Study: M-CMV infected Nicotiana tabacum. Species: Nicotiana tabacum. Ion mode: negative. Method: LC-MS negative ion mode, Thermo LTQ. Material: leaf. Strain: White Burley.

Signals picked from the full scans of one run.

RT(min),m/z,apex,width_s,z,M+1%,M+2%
6.01,669.6,4.5e3,7,-,-,-
6.01,502.7,2.0e3,5,-,-,-
6.01,111.0,1.7e3,2,-,-,-
6.01,385.4,1.7e3,3,-,-,-
6.01,193.1,1.6e3,12,-,-,-
6.01,656.7,1.5e3,4,-,-,-
6.01,323.3,1.3e3,4,-,-,-
6.01,853.7,1.1e3,6,-,-,-
6.01,195.1,1.1e3,5,-,-,-
6.01,966.8,9.1e2,2,-,-,-
6.02,228.9,4.1e3,12,-,-,-
6.02,395.5,3.4e3,6,-,-,-
6.02,836.8,2.1e3,5,-,-,-
6.02,782.8,1.9e3,7,-,-,-
6.02,796.7,1.7e3,2,-,-,-
6.02,949.1,1.3e3,4,-,-,-
6.02,538.6,9.8e2,4,-,-,-
6.03,381.5,4.7e3,5,-,-,-
6.03,929.4,3.9e3,5,-,-,-
6.03,917.4,3.5e3,11,1,72,-
6.03,846.6,3.4e3,2,-,-,-
6.03,464.7,3.2e3,9,-,-,-
6.03,938.4,3.2e3,6,-,-,-
6.03,972.7,2.2e3,4,-,-,-
6.03,932.5,2.0e3,4,-,-,-
6.03,86.2,1.6e3,11,-,-,-
6.03,905.5,1.4e3,8,-,-,-
6.03,971.9,1.3e3,7,-,-,-
6.03,623.5,1.2e3,5,-,-,-
6.03,823.7,1.2e3,6,-,-,-
6.03,203.1,1.1e3,5,-,-,-
6.03,728.7,9.7e2,6,-,-,-
6.03,192.1,8.2e2,3,-,-,-
6.03,461.5,5.5e3,6,-,-,-
6.03,501.5,4.8e3,6,-,-,-
6.03,462.5,2.9e3,3,-,-,-
6.03,392.3,2.5e3,8,-,-,-
6.03,750.6,1.9e3,7,-,-,-
6.03,681.1,1.9e3,3,-,-,-
6.03,427.4,1.2e3,6,-,-,-
6.03,997.0,8.4e2,3,-,-,-
6.04,906.7,4.9e3,4,-,-,-
6.04,969.7,2.5e3,6,-,-,-
6.04,956.6,2.4e3,5,-,-,-
6.04,978.7,9.6e2,4,-,-,-
6.05,930.5,3.8e3,7,-,-,-
6.05,529.5,1.7e3,3,-,-,-
6.05,681.6,1.6e3,3,-,-,-
6.05,432.5,1.2e3,4,-,-,-
6.06,443.5,3.6e3,5,-,-,-
6.06,437.5,3.2e3,11,-,-,-
6.06,865.7,2.2e3,4,-,-,-
6.06,298.5,2.2e3,2,-,-,-
6.06,536.6,2.0e3,5,-,-,-
6.06,879.0,8.9e2,3,-,-,-
6.06,625.5,8.8e2,3,-,-,-
6.06,773.0,3.0e3,4,-,-,-
6.06,941.8,1.9e3,7,1,84,-
6.06,683.5,1.5e3,6,-,-,-
6.06,154.1,1.2e3,11,-,-,-
6.06,358.3,1.1e3,5,-,-,-
6.06,599.5,9.0e2,4,-,-,-
6.07,244.2,1.7e3,5,-,-,-
6.07,967.5,1.7e3,4,1,93,-
6.07,933.5,1.6e3,5,-,-,-
6.07,439.6,1.3e3,5,-,-,-
6.07,209.1,1.2e3,27,-,-,-
6.07,980.3,1.2e3,4,-,-,-
6.07,217.1,9.8e2,10,-,-,-
6.07,964.8,9.7e2,3,-,-,-
6.08,113.0,4.6e3,45,-,-,-
6.08,177.1,3.0e3,51,-,-,-
6.08,85.0,2.0e3,35,-,-,-
6.08,945.3,1.6e3,6,-,-,-
6.08,609.2,1.5e3,4,-,-,-
6.08,365.4,1.4e3,5,-,-,-
6.08,644.6,1.3e3,6,-,-,-
6.08,933.0,1.3e3,7,-,-,-
6.08,340.6,1.3e3,4,-,-,-
6.08,989.6,1.1e3,6,-,-,-
6.09,638.7,4.0e3,19,-,-,-
6.09,350.8,3.7e3,2,-,-,-
6.09,911.4,3.2e3,6,-,-,-
6.09,349.5,1.7e3,5,-,-,-
6.09,802.9,1.4e3,2,-,-,-
6.09,795.8,1.4e3,2,-,-,-
6.09,231.2,1.1e3,7,-,-,-
6.09,927.5,8.6e2,2,-,-,-
6.09,640.7,8.4e2,2,-,-,-
6.09,389.2,2.6e3,11,-,-,-
6.09,397.1,2.1e3,1,-,-,-
6.09,420.4,2.1e3,6,-,-,-
6.09,352.6,1.5e3,5,-,-,-
6.09,971.5,1.0e3,4,-,-,-
6.09,953.3,9.5e2,5,-,-,-
6.09,210.1,6.9e2,2,-,-,-
6.10,408.8,1.6e3,6,-,-,-
6.10,521.6,1.3e3,11,-,-,-
6.11,139.1,1.7e3,4,-,-,-
6.11,740.9,1.4e3,2,-,-,-
